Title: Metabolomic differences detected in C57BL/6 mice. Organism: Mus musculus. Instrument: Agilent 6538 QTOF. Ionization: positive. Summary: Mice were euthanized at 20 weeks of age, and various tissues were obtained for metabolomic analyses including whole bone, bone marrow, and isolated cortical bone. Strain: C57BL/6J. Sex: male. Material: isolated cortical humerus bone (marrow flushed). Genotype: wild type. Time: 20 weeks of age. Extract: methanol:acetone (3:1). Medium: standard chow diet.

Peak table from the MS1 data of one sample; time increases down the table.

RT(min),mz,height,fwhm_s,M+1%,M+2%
3.88,770.619,1.5e3,20,-,-
3.88,400.814,1.5e3,15,-,-
3.88,1074.521,1.4e3,8,-,-
3.88,628.694,1.4e3,18,-,-
3.88,476.747,1.3e3,16,-,-
3.91,264.839,9.1e3,22,-,-
3.91,116.102,7.4e3,16,-,-
3.91,318.157,5.1e3,8,29,-
3.91,272.178,4.0e3,8,-,-
3.91,226.948,3.4e3,15,-,-
3.91,190.908,2.6e3,11,-,-
3.91,458.771,2.5e3,18,-,-
3.91,292.208,2.0e3,12,-,-
3.91,384.837,2.0e3,8,-,-
3.91,340.002,1.7e3,14,-,-
3.91,426.825,1.7e3,10,-,-
3.91,452.824,1.7e3,7,-,-
3.91,158.959,1.6e3,11,-,-
3.91,722.691,1.4e3,11,-,-
3.91,680.705,1.4e3,10,-,-
3.91,948.569,1.3e3,12,-,-
3.91,906.590,1.2e3,8,-,-
3.91,568.745,1.2e3,11,-,-
3.91,806.655,1.2e3,8,-,-
3.91,368.864,1.1e3,10,-,-
3.93,116.106,6.8e3,15,-,-
3.93,258.896,5.9e3,12,-,-
3.93,666.382,2.9e3,8,-,-
3.93,158.092,2.1e3,48,-,-
3.93,468.800,2.0e3,12,-,-
3.93,174.934,1.8e3,12,-,-
3.93,254.244,1.8e3,15,-,-
3.93,662.733,1.7e3,7,-,-
3.93,578.774,1.2e3,8,-,-
3.93,622.752,1.1e3,11,-,-
3.95,653.330,2.4e3,10,-,-
3.95,655.349,2.3e3,11,-,-
3.95,625.846,2.2e3,14,-,-
3.95,444.793,1.5e3,15,-,-
3.95,282.277,1.4e3,20,-,-
3.95,436.856,1.2e3,11,-,-
3.97,333.931,6.2e3,4,-,-
3.97,209.983,4.9e3,5,-,-
3.97,317.953,4.9e3,5,-,-
3.97,619.337,3.8e3,11,-,-
3.97,332.179,3.7e3,11,-,-
3.97,610.850,3.1e3,14,59,-
3.97,304.116,2.7e3,7,-,-
4.00,669.302,4.9e3,11,44,-
4.00,329.087,4.7e3,5,-,-
4.00,403.017,2.9e3,5,-,-
4.00,702.417,2.2e3,11,-,-
4.00,149.110,1.8e3,18,-,-
4.02,624.341,5.8e3,11,45,-
4.02,616.355,5.2e3,12,71,-
4.02,396.966,3.3e3,10,-,-
4.02,1213.688,2.8e3,7,-,-
4.02,178.140,1.9e3,10,-,-
4.04,406.881,6.2e3,26,-,-
4.04,486.003,6.1e3,23,-,-
4.04,323.033,4.2e3,15,-,-
4.04,374.934,3.9e3,20,-,-
4.04,413.063,3.7e3,23,-,-
4.04,470.028,3.1e3,19,-,-
4.04,397.139,2.1e3,12,-,-
4.04,168.151,1.8e3,11,-,-
4.07,301.049,6.4e3,12,-,-
4.07,448.048,5.8e3,11,-,-
4.07,553.881,5.4e3,22,-,-
4.07,115.048,3.7e3,12,-,-
4.07,555.232,3.6e3,14,-,-
4.07,317.978,2.9e3,19,-,-
4.07,539.262,2.9e3,8,-,-
4.07,595.043,2.6e3,7,-,-
4.07,1115.847,2.4e3,20,-,-
4.07,694.430,2.3e3,14,-,-
4.07,1143.856,1.4e3,8,-,-
4.09,854.987,8.8e3,8,30,42
4.09,545.019,8.4e3,8,-,-
4.09,604.959,8.2e3,10,-,-
4.09,686.006,8.0e3,8,-,-
4.09,294.221,7.7e3,16,-,-
4.09,707.995,7.6e3,8,-,-
4.09,751.955,6.6e3,8,-,-
4.09,251.032,6.4e3,7,-,-
4.09,898.952,6.3e3,7,-,-
4.09,263.143,6.3e3,7,-,-
4.09,426.064,6.1e3,8,-,-
4.09,404.079,5.7e3,7,-,-
4.09,757.966,5.6e3,8,-,-
4.09,333.950,5.1e3,29,-,-
4.09,567.004,5.0e3,8,-,-
4.09,165.971,4.3e3,8,-,-
4.09,848.978,4.2e3,8,-,-
4.09,745.950,4.0e3,8,-,-
4.09,1083.901,3.9e3,8,-,-
4.09,860.995,3.9e3,5,-,-
4.09,529.094,3.8e3,8,-,-
4.09,1099.874,3.8e3,8,-,-
4.09,775.066,3.4e3,5,-,-
4.09,437.983,3.3e3,7,-,-
4.09,813.019,3.3e3,7,-,-
4.09,736.028,3.1e3,10,-,-
4.09,400.028,3.0e3,5,-,-
4.09,723.963,2.8e3,8,-,-
4.09,495.231,2.7e3,10,-,-
4.09,1101.873,2.6e3,7,-,-
4.09,1232.887,2.6e3,5,-,-
4.09,475.935,2.6e3,8,-,-
4.09,507.112,2.5e3,7,-,-
4.09,1085.892,2.5e3,7,-,-
4.09,551.077,2.5e3,7,-,-
4.09,1045.945,2.4e3,5,-,-
4.09,279.067,2.4e3,7,-,-
4.09,573.057,2.2e3,5,-,-
4.09,1126.992,2.1e3,5,-,-
4.09,443.987,2.1e3,5,-,-
4.09,1017.952,2.0e3,7,-,-
4.09,1063.917,1.9e3,7,-,-
4.09,1202.905,1.8e3,7,-,-
4.09,956.873,1.7e3,14,-,-
4.09,1141.861,1.7e3,7,-,-
4.09,785.899,1.7e3,5,-,-
4.09,1055.913,1.7e3,5,-,-
4.09,776.800,1.5e3,11,-,-
4.09,742.032,1.4e3,7,-,-
4.11,920.929,9.1e3,8,28,-
4.11,876.966,8.7e3,7,-,-
4.11,833.002,8.3e3,10,-,-
4.11,952.877,8.2e3,8,26,55
4.11,817.030,7.9e3,5,-,-
4.11,310.971,7.7e3,10,-,-
4.11,914.922,7.6e3,8,31,47
4.11,729.974,6.9e3,10,-,-
4.11,539.012,6.8e3,7,-,-
4.11,892.942,6.4e3,8,35,47
4.11,316.206,6.3e3,18,27,-
4.11,670.031,6.3e3,7,-,-
4.11,767.927,6.3e3,8,-,-
4.11,620.931,5.8e3,10,-,-
4.11,870.959,5.2e3,8,-,-
4.11,582.982,5.1e3,11,-,-
4.11,588.985,5.1e3,8,-,-
4.11,128.014,4.5e3,10,-,-
4.11,700.869,4.4e3,25,-,-
4.11,930.897,4.2e3,8,-,-
4.11,994.861,4.2e3,11,-,-
4.11,459.964,3.7e3,7,-,-
4.11,835.001,3.6e3,7,-,-
4.11,244.089,3.6e3,23,-,-
4.11,680.433,3.5e3,8,-,-
4.11,783.902,3.4e3,8,-,-
4.11,451.958,3.3e3,8,-,-
4.11,908.914,3.3e3,10,-,-
4.11,1061.916,3.3e3,8,-,-
4.11,904.957,3.3e3,7,-,-
4.11,878.966,3.2e3,5,-,-
4.11,821.858,3.2e3,10,-,-
4.11,598.952,3.1e3,7,-,-
4.11,831.899,3.0e3,12,-,-
4.11,996.859,2.9e3,11,-,-
4.11,1067.926,2.9e3,7,-,-
4.11,753.950,2.9e3,7,-,-
4.11,698.073,2.8e3,8,-,-
4.11,295.224,2.8e3,10,-,-
4.11,769.924,2.8e3,10,-,-
4.11,686.899,2.7e3,16,-,-
4.11,636.909,2.7e3,7,-,-
4.11,1039.939,2.6e3,7,-,-
4.11,841.007,2.4e3,5,-,-
4.11,1186.935,2.4e3,7,-,-
4.11,1077.891,2.2e3,7,-,-
4.11,305.148,2.1e3,12,-,-
4.11,886.932,2.1e3,8,-,-
4.11,910.908,1.9e3,5,-,-
4.11,1069.921,1.8e3,8,-,-
4.11,1041.928,1.7e3,5,-,-
4.11,1157.838,1.7e3,10,-,-
4.11,946.870,1.7e3,5,-,-
4.11,819.387,1.7e3,12,-,-
4.11,891.855,1.4e3,14,-,-
4.11,1226.883,1.4e3,5,-,-
4.13,171.979,8.0e3,25,-,-
4.13,340.176,7.5e3,8,-,-
4.13,700.878,4.7e3,10,-,-
4.13,1010.837,4.2e3,10,40,75
4.13,968.850,3.9e3,11,35,74
4.13,674.865,3.9e3,11,-,-
4.13,847.866,3.5e3,12,-,-
4.13,318.971,3.5e3,14,-,-
4.13,539.900,3.4e3,19,-,-
4.13,702.868,3.3e3,19,-,-
4.13,863.843,3.0e3,26,-,-
4.13,731.967,2.5e3,8,-,-
4.13,823.853,2.5e3,19,-,-
4.13,932.891,2.5e3,8,-,-
4.13,511.209,2.4e3,18,-,-
4.13,632.992,2.3e3,12,-,-
4.13,900.946,2.3e3,7,-,-
4.13,865.839,2.3e3,22,-,-
